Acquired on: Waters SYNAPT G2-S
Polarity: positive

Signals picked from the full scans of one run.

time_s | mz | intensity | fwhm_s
646 | 504.305 | 4.2e4 | 4
647 | 568.339 | 2.2e5 | 5
647 | 590.321 | 1.4e5 | 5
650 | 291.646 | 1.1e4 | 5
651 | 520.339 | 6.6e5 | 5
651 | 544.338 | 5.3e5 | 5
651 | 542.321 | 3.0e5 | 5
651 | 566.321 | 2.4e5 | 5
651 | 558.294 | 1.6e4 | 3
651 | 582.294 | 1.3e4 | 5
651 | 279.646 | 1.2e4 | 3
653 | 1192.464 | 3.7e4 | 5
658 | 508.338 | 5.0e4 | 5
658 | 530.320 | 3.3e4 | 4
658 | 1172.915 | 2.8e4 | 9
658 | 1115.830 | 1.2e4 | 6
659 | 570.354 | 1.8e5 | 4
659 | 592.336 | 1.1e5 | 4
661 | 496.338 | 2.4e5 | 4
661 | 518.320 | 1.7e5 | 4
661 | 534.295 | 1.1e4 | 4
661 | 184.073 | 1.1e4 | 5
664 | 1125.142 | 2.4e4 | 9
666 | 1091.603 | 1.0e4 | 6
667 | 546.354 | 1.2e5 | 5
667 | 568.336 | 7.3e4 | 5
667 | 1170.381 | 1.7e4 | 6
667 | 365.135 | 1.1e4 | 6
671 | 496.339 | 2.8e6 | 5
671 | 518.320 | 8.2e5 | 5
671 | 1013.652 | 1.0e5 | 5
671 | 534.294 | 4.2e4 | 5
671 | 267.646 | 3.9e4 | 5
671 | 459.247 | 3.6e4 | 5
671 | 478.328 | 3.5e4 | 5
671 | 259.658 | 2.0e4 | 5
671 | 313.234 | 1.5e4 | 5
671 | 342.336 | 1.3e4 | 5
671 | 104.107 | 1.2e4 | 5
671 | 184.073 | 1.2e4 | 6
671 | 586.306 | 1.2e4 | 5
672 | 460.245 | 1.3e4 | 7
672 | 482.255 | 1.0e4 | 8
673 | 522.354 | 1.1e5 | 5
673 | 544.336 | 4.5e4 | 4
673 | 897.495 | 1.6e4 | 7
674 | 853.469 | 3.1e4 | 6
674 | 421.232 | 2.2e4 | 5
675 | 809.443 | 4.8e4 | 6
675 | 405.260 | 2.9e4 | 4
675 | 361.234 | 1.9e4 | 4
675 | 449.286 | 1.5e4 | 4
676 | 765.416 | 6.7e4 | 6
677 | 721.390 | 8.3e4 | 6
677 | 335.125 | 7.0e4 | 4
678 | 677.364 | 8.1e4 | 5
679 | 633.339 | 5.4e4 | 4
680 | 589.312 | 2.2e4 | 4
682 | 522.354 | 1.5e6 | 5
682 | 544.336 | 4.9e5 | 5
682 | 280.654 | 3.0e4 | 5
682 | 560.310 | 3.0e4 | 5
682 | 1065.684 | 1.9e4 | 4
682 | 504.343 | 1.8e4 | 6
682 | 485.263 | 1.8e4 | 5
682 | 272.665 | 1.6e4 | 5
682 | 368.351 | 1.2e4 | 5
682 | 612.321 | 9.9e3 | 5
683 | 480.344 | 6.3e4 | 4
683 | 301.141 | 3.7e4 | 5
683 | 502.325 | 1.4e4 | 4
684 | 482.358 | 2.5e4 | 4
685 | 572.370 | 2.7e4 | 4
687 | 510.354 | 2.1e4 | 7
691 | 725.555 | 1.2e4 | 50
693 | 506.359 | 1.2e4 | 5
694 | 508.375 | 2.0e4 | 5
694 | 548.369 | 1.3e4 | 6
695 | 441.263 | 1.0e4 | 5
696 | 510.354 | 1.1e5 | 4
696 | 532.336 | 3.5e4 | 4
696 | 815.510 | 1.2e4 | 5
696 | 419.249 | 9.8e3 | 6
697 | 771.484 | 2.1e4 | 5
698 | 727.458 | 3.7e4 | 5
699 | 327.250 | 1.7e4 | 4
699 | 371.274 | 1.2e4 | 4
700 | 683.432 | 5.4e4 | 5
701 | 639.406 | 7.5e4 | 5
701 | 634.451 | 1.1e4 | 5
702 | 595.380 | 7.2e4 | 5
702 | 590.425 | 1.0e4 | 5
703 | 551.354 | 4.8e4 | 5
705 | 507.328 | 3.3e4 | 5
705 | 536.369 | 1.9e4 | 5
706 | 463.302 | 2.8e4 | 5
706 | 419.275 | 1.8e4 | 5
711 | 524.369 | 1.2e5 | 6
711 | 546.352 | 3.7e4 | 4
714 | 309.203 | 3.3e4 | 4
717 | 325.234 | 1.3e4 | 5
718 | 285.242 | 4.0e4 | 4
722 | 605.421 | 1.2e4 | 5
723 | 524.370 | 1.8e6 | 5
723 | 546.351 | 4.9e5 | 4
723 | 562.325 | 3.3e4 | 4
723 | 281.662 | 2.4e4 | 5
723 | 273.673 | 2.1e4 | 5
723 | 506.359 | 2.0e4 | 4
723 | 487.278 | 1.7e4 | 4
723 | 535.354 | 1.4e4 | 4
723 | 370.367 | 1.2e4 | 5
723 | 614.336 | 1.2e4 | 5
724 | 561.396 | 1.6e4 | 4
725 | 517.369 | 1.8e4 | 4
726 | 473.343 | 1.5e4 | 5
727 | 429.317 | 1.4e4 | 6
728 | 385.291 | 1.1e4 | 7
731 | 550.385 | 4.5e4 | 6
731 | 572.367 | 1.1e4 | 6
731 | 589.427 | 1.0e4 | 12
732 | 303.231 | 9.5e3 | 5
733 | 703.573 | 1.6e4 | 88
737 | 279.231 | 5.7e4 | 4
738 | 760.583 | 2.7e4 | 80
746 | 311.254 | 1.2e4 | 6
748 | 782.565 | 1.3e4 | 63
752 | 329.247 | 1.3e5 | 5
752 | 373.211 | 1.3e4 | 5
752 | 538.386 | 9.8e3 | 6
756 | 487.360 | 1.3e4 | 5
757 | 637.305 | 4.8e5 | 5
757 | 659.287 | 4.5e5 | 5
757 | 675.261 | 1.4e5 | 5
757 | 371.167 | 2.4e4 | 5
757 | 581.243 | 2.0e4 | 5
757 | 358.643 | 1.2e4 | 5
757 | 727.274 | 1.1e4 | 4
757 | 682.364 | 1.1e4 | 4
763 | 305.248 | 1.1e5 | 5
763 | 287.237 | 1.1e4 | 5
763 | 349.211 | 1.1e4 | 5
763 | 327.218 | 9.7e3 | 5
765 | 313.274 | 6.2e4 | 5
766 | 282.279 | 2.2e4 | 5
771 | 331.263 | 7.6e4 | 5
774 | 263.237 | 1.4e5 | 4
774 | 245.226 | 5.8e4 | 4
774 | 325.211 | 3.6e4 | 4
774 | 303.217 | 3.5e4 | 5
774 | 319.194 | 1.5e4 | 5
774 | 337.167 | 9.8e3 | 5
777 | 313.274 | 5.7e5 | 5
777 | 353.266 | 1.2e5 | 5
777 | 342.269 | 4.2e4 | 5
777 | 507.406 | 1.3e4 | 5
777 | 271.263 | 1.1e4 | 5
777 | 515.395 | 9.9e3 | 5
778 | 350.258 | 2.6e4 | 5
778 | 399.259 | 1.7e4 | 5
793 | 307.263 | 1.9e4 | 6
821 | 361.270 | 2.2e4 | 6
821 | 271.263 | 2.1e4 | 6
821 | 320.243 | 1.8e4 | 5
821 | 810.600 | 1.4e4 | 62
822 | 295.194 | 1.4e4 | 6
833 | 321.210 | 5.4e4 | 7
833 | 265.253 | 4.1e4 | 7
833 | 346.259 | 1.9e4 | 8
833 | 305.233 | 1.3e4 | 8
833 | 247.242 | 1.1e4 | 7
843 | 1195.932 | 2.5e4 | 7
847 | 657.235 | 2.1e4 | 14
854 | 1133.610 | 1.8e4 | 12
856 | 1187.923 | 2.9e4 | 11
872 | 128.951 | 1.2e4 | 29
